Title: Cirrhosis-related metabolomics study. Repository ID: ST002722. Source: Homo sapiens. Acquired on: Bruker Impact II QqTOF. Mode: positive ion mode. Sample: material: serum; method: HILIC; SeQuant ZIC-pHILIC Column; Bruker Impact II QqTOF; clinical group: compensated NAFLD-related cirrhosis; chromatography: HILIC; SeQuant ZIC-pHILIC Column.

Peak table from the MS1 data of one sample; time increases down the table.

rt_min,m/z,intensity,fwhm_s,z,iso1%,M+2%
6.13,647.511,6.9e2,117,-,-,-
6.13,315.231,4.1e2,25,-,-,-
6.18,90.055,2.2e3,21,-,-,-
6.18,417.241,7.4e2,38,-,-,-
6.18,573.373,6.9e2,35,-,-,-
6.18,200.128,5.9e2,12,-,-,-
6.18,415.214,4.6e2,22,-,-,-
6.18,692.388,4.2e2,17,-,-,-
6.18,722.525,3.5e2,12,-,-,-
6.21,694.377,7.9e2,9,-,-,-
6.21,930.576,5.1e2,23,-,-,-
6.26,131.118,8.2e2,84,-,-,-
6.26,819.482,6.1e2,15,-,-,-
6.26,961.659,5.9e2,18,-,-,-
6.28,154.061,2.0e3,13,-,-,-
6.28,818.490,1.1e3,15,-,-,-
6.28,937.330,6.9e2,35,-,-,-
6.28,589.301,6.0e2,38,-,-,-
6.28,127.050,5.7e2,7,-,-,-
6.28,144.982,5.3e2,41,-,-,-
6.32,482.360,1.9e3,84,-,-,-
6.32,103.112,1.1e3,62,-,-,-
6.32,731.604,6.4e2,70,-,-,-
6.32,706.588,5.7e2,47,-,-,-
6.32,937.343,5.0e2,24,-,-,-
6.33,428.277,1.0e3,82,-,-,-
6.33,818.481,9.1e2,12,-,-,-
6.33,215.092,7.1e2,19,-,-,-
6.33,683.404,6.8e2,47,-,-,-
6.38,151.061,2.4e3,12,-,-,-
6.38,276.126,7.1e2,22,-,-,-
6.38,197.116,6.1e2,15,-,-,-
6.38,583.260,5.9e2,27,-,-,-
6.38,633.257,5.3e2,59,-,-,-
6.43,215.127,6.8e2,25,-,-,-
6.43,521.298,6.0e2,24,-,-,-
6.43,757.561,4.9e2,15,-,-,-
6.48,761.588,2.3e3,99,-,-,-
6.48,180.087,1.4e3,20,-,-,-
6.48,393.240,1.3e3,64,-,-,-
